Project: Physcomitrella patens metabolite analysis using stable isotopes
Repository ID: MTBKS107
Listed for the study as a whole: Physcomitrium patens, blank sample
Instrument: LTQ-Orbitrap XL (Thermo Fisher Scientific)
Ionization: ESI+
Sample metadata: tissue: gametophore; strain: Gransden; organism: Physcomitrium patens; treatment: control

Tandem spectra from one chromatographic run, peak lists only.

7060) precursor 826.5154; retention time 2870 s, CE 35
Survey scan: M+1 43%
313.3467/20%
359.2983/7%
373.3527/7%
419.3109/6%
467.4428/100%
484.5495/13%
553.3500/5%
561.7653/4%
611.3054/14%
628.8479/30%
658.7184/6%
661.6030/4%
663.4665/37%
664.6267/13%
771.7560/5%
773.7044/9%
779.6194/7%
781.6865/5%
790.0267/18%
790.9808/19%
808.1104/19%
808.7242/14%

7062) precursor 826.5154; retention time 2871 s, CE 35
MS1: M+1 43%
415.3998/24%
422.7373/24%
461.2857/41%
467.3741/89%
468.3069/100%
468.9146/24%
486.2823/40%
527.1751/23%
547.8672/39%
549.5289/53%
565.4501/22%
608.2944/47%
612.2233/21%
647.8976/28%
664.3398/67%
665.3675/40%
682.4420/32%
749.7689/55%
755.7475/61%
769.4918/32%
790.7873/22%
809.5702/65%

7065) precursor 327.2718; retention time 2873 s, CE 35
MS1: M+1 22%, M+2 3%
129.0341/5%
143.0852/4%
155.0741/4%
169.1418/3%
171.0733/2%
213.1952/9%
227.0426/6%
249.2657/9%
281.1764/3%
291.1440/4%
309.1487/100%

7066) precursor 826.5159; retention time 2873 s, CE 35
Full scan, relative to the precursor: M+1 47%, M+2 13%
323.7484/8%
328.2025/5%
373.2814/5%
467.3184/100%
469.3394/9%
521.5546/10%
582.0955/5%
592.7789/6%
611.4161/16%
628.9255/5%
657.6070/4%
661.2666/14%
663.4830/31%
664.6276/29%
677.2901/4%
690.7440/4%
714.4066/4%
777.3180/4%
790.4109/32%
793.4041/4%
807.6554/20%
808.5129/9%

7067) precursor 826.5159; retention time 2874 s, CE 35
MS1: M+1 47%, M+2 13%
344.0899/21%
457.6786/18%
467.2582/17%
468.5099/100%
478.4550/25%
485.7020/18%
561.5966/34%
629.9590/40%
639.5251/21%
663.4581/19%
664.6293/33%
665.6007/40%
701.8275/16%
713.1684/17%
745.1930/14%
762.9990/21%
781.0998/13%
790.6779/18%
791.8939/80%
809.6747/58%
811.2858/42%
822.6353/15%

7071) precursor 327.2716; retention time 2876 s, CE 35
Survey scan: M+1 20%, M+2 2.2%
129.1478/4%
143.1158/4%
184.9823/3%
213.1238/8%
227.1709/6%
281.2042/4%
291.3495/4%
309.2561/100%

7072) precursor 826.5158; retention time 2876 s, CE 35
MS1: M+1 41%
373.2986/7%
467.4588/100%
502.0364/10%
541.7532/5%
584.6865/4%
611.4326/33%
628.4247/17%
629.2264/5%
644.7695/6%
652.4526/4%
663.4133/15%
664.3019/25%
688.5602/6%
692.3632/6%
753.5316/9%
767.3225/7%
780.5948/6%
789.7873/19%
790.6486/27%
801.3984/10%
807.4019/7%
808.6814/7%

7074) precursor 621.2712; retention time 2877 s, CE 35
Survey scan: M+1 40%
533.2961/3%
561.3131/100%
562.2493/3%
589.3398/6%
593.3580/14%

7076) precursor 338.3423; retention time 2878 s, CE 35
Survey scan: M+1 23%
111.1054/4%
121.1631/3%
135.1738/5%
149.1600/7%
156.1172/3%
167.1508/2%
177.1847/5%
184.1648/4%
212.2632/7%
226.2599/6%
240.2504/6%
254.2357/9%
268.2550/8%
280.2441/4%
295.0485/4%
296.2426/4%
297.3511/2%
303.2898/64%
304.3264/15%
319.1909/5%
321.2141/100%
322.3924/23%

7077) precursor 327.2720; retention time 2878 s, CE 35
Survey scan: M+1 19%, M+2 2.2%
111.1049/2%
129.1055/5%
143.1687/4%
155.1379/2%
183.2042/2%
199.1853/2%
213.2194/5%
227.1390/4%
249.2857/8%
267.2948/2%
281.2039/3%
291.2850/3%
309.2180/100%

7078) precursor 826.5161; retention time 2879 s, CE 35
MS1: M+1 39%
313.2074/40%
319.0525/9%
340.3136/16%
467.3657/100%
472.9058/10%
483.4699/10%
551.5919/10%
600.2003/8%
611.3583/33%
617.7240/8%
629.1058/20%
650.0506/14%
658.6629/18%
663.6386/37%
664.5871/22%
675.5248/14%
773.4318/19%
790.4397/12%
791.2809/31%
797.5140/18%
808.4731/67%
809.4078/8%

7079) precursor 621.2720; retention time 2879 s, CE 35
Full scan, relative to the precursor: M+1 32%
533.3524/2%
561.3297/100%
562.3609/3%
589.4277/5%
593.2770/11%

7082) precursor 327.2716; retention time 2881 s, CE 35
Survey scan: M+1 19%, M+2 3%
111.0595/3%
129.0615/5%
143.1615/4%
155.1918/3%
157.1599/2%
185.1172/3%
213.1726/6%
227.1705/5%
249.2487/6%
281.2034/4%
291.2518/5%
309.2190/100%
310.2041/18%

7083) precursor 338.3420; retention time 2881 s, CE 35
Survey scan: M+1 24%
121.0409/3%
135.1267/5%
142.1540/4%
156.1991/3%
163.1957/6%
167.1895/2%
177.1703/5%
184.1821/2%
195.2483/3%
198.0454/6%
205.1696/3%
209.2232/2%
212.2720/5%
219.2195/4%
240.2485/5%
251.1852/2%
254.3145/6%
268.2911/5%
282.3297/5%
296.2808/3%
303.2895/70%
321.1916/100%

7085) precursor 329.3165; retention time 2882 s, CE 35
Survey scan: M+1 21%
116.9675/3%
131.1222/3%
200.9345/4%
251.1505/5%
265.0192/2%
280.1717/30%
287.9021/3%
293.0950/3%
297.1382/16%
298.1559/100%
311.2501/55%

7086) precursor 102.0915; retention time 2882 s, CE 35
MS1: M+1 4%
60.1554/100%
61.2437/3%
74.2178/9%
81.6966/16%
90.1982/3%

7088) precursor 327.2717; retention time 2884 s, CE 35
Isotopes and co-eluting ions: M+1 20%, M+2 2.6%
111.1333/2%
129.0491/5%
141.1629/2%
143.0638/5%
154.9832/4%
199.1424/2%
213.0965/6%
227.1132/4%
249.1523/7%
281.2291/3%
291.3516/3%
309.1606/100%
310.2327/17%

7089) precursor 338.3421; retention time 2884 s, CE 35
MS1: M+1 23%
121.0913/2%
125.1521/3%
135.1301/4%
137.1743/3%
142.1573/4%
151.1137/3%
153.1807/3%
170.1441/2%
184.1364/5%
191.2326/4%
219.2447/3%
226.2767/6%
233.2004/3%
240.1830/8%
247.2860/3%
254.1170/6%
268.2855/6%
282.3275/3%
296.2538/4%
303.3553/63%
320.1866/3%
321.2895/100%

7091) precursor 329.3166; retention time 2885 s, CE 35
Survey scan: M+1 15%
280.2440/26%
298.1562/100%
308.9984/3%
311.2051/49%

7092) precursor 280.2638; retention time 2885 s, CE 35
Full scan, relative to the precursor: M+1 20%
109.1189/2%
147.1252/2%
163.1905/3%
165.1313/4%
170.0909/4%
175.1974/3%
179.1446/6%
182.2182/3%
184.1395/3%
189.2412/4%
198.2371/2%
245.1804/55%
249.0412/2%
263.2601/100%
265.1436/15%

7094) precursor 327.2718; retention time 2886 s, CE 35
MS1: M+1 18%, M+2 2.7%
129.0498/6%
143.1157/4%
157.1185/3%
169.1567/3%
185.1251/2%
213.1728/7%
227.2029/6%
249.1149/10%
281.2070/3%
291.2224/6%
309.2167/100%
310.2985/24%

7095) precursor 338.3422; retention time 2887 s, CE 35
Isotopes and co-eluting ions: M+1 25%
137.1224/3%
139.0724/2%
142.1794/2%
163.1931/7%
165.0526/3%
177.1572/4%
195.1951/3%
205.1645/4%
207.1213/3%
226.2664/5%
233.1423/2%
237.2640/3%
247.2255/3%
254.3127/10%
260.9937/2%
268.3254/7%
282.3375/7%
296.2629/5%
321.2893/100%

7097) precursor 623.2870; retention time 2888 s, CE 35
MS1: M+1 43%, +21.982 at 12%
545.3728/12%
562.3436/5%
563.3533/4%
605.2658/100%

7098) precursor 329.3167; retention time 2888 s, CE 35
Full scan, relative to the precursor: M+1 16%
171.2110/3%
228.0648/3%
280.2146/22%
283.2108/3%
293.3030/4%
298.2116/100%
311.1809/65%

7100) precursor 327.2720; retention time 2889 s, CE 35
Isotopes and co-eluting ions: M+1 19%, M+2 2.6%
111.1169/2%
129.1284/6%
143.1171/3%
155.1653/3%
156.9857/2%
169.1836/2%
213.1546/8%
227.2129/6%
249.1280/10%
281.3044/3%
291.2162/6%
309.2277/100%
310.2240/21%

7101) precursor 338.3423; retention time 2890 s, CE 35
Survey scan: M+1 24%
111.1480/3%
121.1375/4%
123.1322/2%
135.1715/6%
153.1954/2%
156.1333/5%
170.1967/3%
177.2006/6%
184.1919/4%
191.2129/3%
219.1849/4%
223.2675/3%
226.1486/7%
233.2460/3%
237.1071/3%
247.2457/4%
254.2687/8%
268.2775/5%
281.9016/3%
296.2966/5%
303.2482/89%
321.2761/100%

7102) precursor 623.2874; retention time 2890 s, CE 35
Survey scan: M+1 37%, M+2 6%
545.2766/12%
562.3782/3%
563.4072/2%
573.3860/2%
605.2867/100%

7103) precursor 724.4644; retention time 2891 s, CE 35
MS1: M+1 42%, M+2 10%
227.0618/7%
291.2711/9%
351.1532/29%
402.6720/16%
436.1817/16%
446.9480/10%
508.2998/8%
511.8482/9%
512.5117/9%
554.4715/14%
557.6228/8%
579.2715/12%
625.5594/15%
631.2676/8%
649.2297/8%
659.6486/17%
661.0429/20%
674.6439/9%
679.4651/10%
706.0598/100%
706.8375/40%
707.6993/8%

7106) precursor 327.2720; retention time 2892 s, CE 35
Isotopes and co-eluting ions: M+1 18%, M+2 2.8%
129.0016/5%
143.1265/4%
155.1344/4%
169.1304/2%
183.1516/2%
213.1002/7%
227.1585/6%
249.2904/9%
281.1586/3%
291.3530/3%
309.1557/100%
310.2262/20%

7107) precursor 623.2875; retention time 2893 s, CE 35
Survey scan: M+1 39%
545.2538/14%
562.4008/5%
605.2966/100%

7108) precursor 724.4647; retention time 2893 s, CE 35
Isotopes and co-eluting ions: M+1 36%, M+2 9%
375.3380/12%
441.0922/12%
459.2833/17%
471.3519/12%
497.4803/10%
499.5320/14%
536.9655/10%
547.6430/10%
563.3904/11%
566.1404/16%
571.5192/9%
611.3928/30%
612.8655/10%
619.0823/14%
624.2534/10%
630.5005/10%
640.8702/10%
674.2863/12%
675.2931/32%
681.5131/10%
705.7056/34%
706.4218/100%

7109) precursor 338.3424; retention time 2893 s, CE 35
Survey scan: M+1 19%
121.1556/3%
123.1138/3%
135.1135/6%
137.1022/2%
142.0685/3%
149.0148/5%
151.1217/3%
153.1480/2%
165.0189/2%
167.1487/2%
184.0987/3%
212.1357/6%
219.2638/3%
221.1775/2%
226.2624/7%
233.1588/4%
282.3353/4%
296.0421/6%
303.3556/62%
321.2151/100%
321.8533/2%

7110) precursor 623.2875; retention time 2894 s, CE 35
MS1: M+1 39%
545.2951/7%
546.3430/11%
574.2676/2%
605.2912/56%
606.2687/100%

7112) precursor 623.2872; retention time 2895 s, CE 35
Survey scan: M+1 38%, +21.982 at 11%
545.2644/12%
546.3544/5%
561.3099/12%
562.2791/5%
605.2481/100%
606.3264/38%

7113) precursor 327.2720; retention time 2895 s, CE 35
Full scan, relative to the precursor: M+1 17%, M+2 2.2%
129.1089/5%
143.1434/3%
155.0630/2%
169.0617/2%
199.2029/2%
213.0731/5%
227.1430/6%
249.2703/7%
281.2480/3%
291.3114/4%
309.1977/100%

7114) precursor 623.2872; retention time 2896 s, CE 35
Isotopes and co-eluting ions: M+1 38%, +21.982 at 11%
545.2690/5%
546.3532/13%
574.3277/2%
592.3201/2%
605.2984/46%
606.2589/100%

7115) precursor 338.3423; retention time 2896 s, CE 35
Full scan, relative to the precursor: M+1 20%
111.1040/4%
135.1556/4%
137.1727/4%
153.1683/2%
156.0842/3%
198.1960/4%
207.1541/2%
212.1057/7%
223.2227/3%
240.2526/9%
254.3101/4%
296.1383/5%
303.3179/75%
310.0940/2%
321.1852/100%

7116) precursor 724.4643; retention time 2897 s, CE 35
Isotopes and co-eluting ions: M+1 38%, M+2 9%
249.0919/28%
279.1790/19%
439.3126/19%
448.3262/31%
467.5003/19%
513.4864/47%
516.9356/20%
553.9183/23%
556.1425/20%
566.5139/21%
591.2979/30%
611.6639/21%
612.5093/41%
620.4117/30%
648.1370/31%
660.8925/22%
664.3460/30%
674.6533/24%
689.0593/32%
692.3617/26%
705.6016/100%
706.5844/58%

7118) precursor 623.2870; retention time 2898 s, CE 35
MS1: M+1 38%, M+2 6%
545.3163/13%
546.3886/6%
561.3556/9%
562.3278/4%
605.2838/100%
606.2482/36%

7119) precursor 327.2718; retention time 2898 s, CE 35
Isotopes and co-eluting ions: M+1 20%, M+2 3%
143.1436/3%
169.1879/2%
213.0614/6%
227.1241/6%
249.2179/8%
281.2614/4%
291.2043/3%
309.2042/100%

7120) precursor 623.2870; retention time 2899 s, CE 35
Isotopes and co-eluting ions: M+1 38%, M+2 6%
545.3183/9%
546.3616/12%
574.3737/2%
605.2768/47%
606.2772/100%

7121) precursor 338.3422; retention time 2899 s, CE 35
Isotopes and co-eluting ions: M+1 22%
137.1405/2%
142.1503/3%
149.0765/5%
153.1446/3%
170.1795/2%
184.2148/3%
191.2135/4%
212.1974/4%
223.1312/3%
226.1284/7%
240.2509/7%
251.0296/3%
254.1527/10%
268.0032/4%
280.2514/3%
296.0268/3%
303.2677/76%
310.2003/3%
320.3545/9%
321.2683/100%

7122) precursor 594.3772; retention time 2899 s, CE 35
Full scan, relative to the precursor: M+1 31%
184.0653/100%
433.4081/2%
460.7584/3%
469.1345/4%
509.3259/5%
574.7453/3%
576.0162/15%

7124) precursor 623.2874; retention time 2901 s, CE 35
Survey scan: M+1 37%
545.4031/13%
546.3463/5%
561.3099/6%
562.3433/3%
605.2657/100%
606.2914/37%

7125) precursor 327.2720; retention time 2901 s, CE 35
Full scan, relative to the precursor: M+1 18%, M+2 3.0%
129.1514/5%
143.1754/3%
155.1449/3%
199.2363/2%
213.1222/6%
227.1639/6%
249.2536/10%
291.1550/4%
309.2306/100%

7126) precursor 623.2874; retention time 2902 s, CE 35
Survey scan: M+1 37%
545.3724/10%
546.3525/12%
574.3237/2%
605.2723/75%
606.2759/100%

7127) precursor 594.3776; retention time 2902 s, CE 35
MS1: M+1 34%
184.1585/100%
356.1265/3%
469.1776/3%
509.4341/3%
548.5158/2%
576.3428/6%
577.3558/3%

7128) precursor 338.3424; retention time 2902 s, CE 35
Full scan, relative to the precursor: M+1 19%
128.1648/4%
135.0567/3%
149.1555/10%
163.1087/3%
165.0918/4%
170.1972/8%
198.0666/3%
205.1979/5%
219.0390/4%
221.0757/4%
237.2625/4%
241.2596/4%
251.3134/3%
265.2201/3%
268.1657/3%
282.3239/7%
288.2570/3%
296.2476/9%
303.3064/100%
310.2349/3%
311.8645/7%
320.6715/32%

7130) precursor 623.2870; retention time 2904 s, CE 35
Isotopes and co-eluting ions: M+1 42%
545.2770/14%
546.4340/6%
561.3679/5%
573.2946/2%
605.2661/100%
606.2416/35%

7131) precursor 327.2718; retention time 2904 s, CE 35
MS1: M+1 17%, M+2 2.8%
129.1027/4%
143.1084/6%
155.1561/4%
169.1570/3%
198.9778/2%
213.1162/8%
227.2517/4%
249.1846/9%
281.2855/2%
291.2361/4%
309.2679/100%

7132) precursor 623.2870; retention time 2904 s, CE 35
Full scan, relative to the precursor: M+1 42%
545.3080/12%
546.4456/14%
573.3661/2%
605.2932/92%
606.2322/100%

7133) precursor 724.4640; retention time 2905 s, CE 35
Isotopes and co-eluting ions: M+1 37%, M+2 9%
295.3240/17%
305.3682/21%
335.0739/19%
342.2498/17%
357.3208/17%
424.6875/20%
461.4424/17%
513.0349/24%
521.5573/27%
556.5764/32%
612.3396/18%
625.6755/38%
643.2379/20%
647.9252/21%
649.4836/18%
657.2553/49%
661.4505/20%
675.5745/40%
677.1371/21%
693.3179/26%
705.6564/100%
706.4042/81%

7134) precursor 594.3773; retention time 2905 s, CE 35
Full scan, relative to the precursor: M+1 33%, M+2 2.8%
184.0938/100%
327.2742/2%
356.2072/3%
527.2674/3%
575.6436/6%
576.6143/8%

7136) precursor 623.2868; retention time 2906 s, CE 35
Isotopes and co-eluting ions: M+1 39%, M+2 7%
545.3449/13%
546.3391/6%
561.3302/4%
605.2737/100%
606.2595/35%

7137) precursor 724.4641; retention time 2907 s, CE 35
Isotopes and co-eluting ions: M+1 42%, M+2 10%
275.2256/9%
367.6679/17%
431.2496/11%
464.3314/12%
503.7397/11%
505.3435/8%
526.1385/9%
553.2984/8%
571.1859/13%
587.3240/11%
601.7050/17%
612.2136/17%
613.1518/10%
625.7266/13%
666.8351/15%
675.2769/17%
680.0894/14%
693.4915/8%
694.7361/9%
695.5154/10%
706.0143/100%
706.6982/10%

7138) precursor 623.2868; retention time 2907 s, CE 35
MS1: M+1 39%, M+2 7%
545.3221/13%
546.3491/8%
605.3241/100%
606.2620/61%

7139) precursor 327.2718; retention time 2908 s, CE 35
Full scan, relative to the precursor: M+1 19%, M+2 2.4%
129.0292/4%
143.0266/3%
155.1252/2%
199.2048/2%
213.0896/6%
227.0579/6%
249.2284/8%
281.3076/4%
291.3276/3%
309.1864/100%

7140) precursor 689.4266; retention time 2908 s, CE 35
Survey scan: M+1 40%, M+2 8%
435.3851/5%
509.3616/7%
525.4313/4%
527.4643/100%
551.4717/2%
635.3963/3%
653.3434/8%
670.5812/2%
671.3559/11%

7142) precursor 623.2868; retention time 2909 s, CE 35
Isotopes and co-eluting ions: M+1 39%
545.3242/14%
546.3082/6%
561.3267/3%
573.3766/2%
591.3284/2%
605.2810/100%
606.2616/35%

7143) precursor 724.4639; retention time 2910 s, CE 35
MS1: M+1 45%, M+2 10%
236.9292/12%
384.7163/8%
398.4078/25%
467.0574/10%
476.4927/8%
485.5220/7%
493.1885/10%
499.0543/11%
517.5091/9%
535.2725/18%
592.5862/7%
597.7026/17%
611.4373/16%
612.2559/12%
628.9910/8%
655.4591/9%
656.9791/9%
667.5633/9%
687.2773/10%
705.6141/100%
706.5195/35%
707.4753/17%

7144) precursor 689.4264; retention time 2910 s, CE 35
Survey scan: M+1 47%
435.3573/4%
503.2757/2%
509.3877/5%
525.4316/3%
527.4193/100%
551.4847/2%
569.3983/2%
617.3986/2%
635.4494/5%
653.3318/7%
671.4351/11%

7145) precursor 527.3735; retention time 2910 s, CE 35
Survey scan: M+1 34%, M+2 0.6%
279.2813/2%
309.3105/3%
311.2522/3%
321.2305/2%
323.1832/3%
325.3856/2%
333.3866/3%
337.3707/4%
339.3929/3%
351.2409/4%
399.2916/4%
411.3475/3%
417.4384/31%
429.3295/4%
435.3257/80%
443.4962/3%
453.3065/17%
471.3793/3%
473.1877/2%
491.3089/5%
499.3914/2%
509.3304/100%

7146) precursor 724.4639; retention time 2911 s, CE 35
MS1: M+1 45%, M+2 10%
245.2374/16%
387.1792/12%
397.2788/11%
413.4645/10%
435.3845/13%
469.2001/15%
489.7719/19%
517.0265/11%
527.4337/17%
597.3015/14%
605.6161/17%
607.3298/11%
612.4189/22%
613.3393/19%
624.5685/16%
638.1204/25%
647.2112/20%
665.2897/11%
679.5159/24%
698.5670/12%
706.3651/10%
707.4279/100%
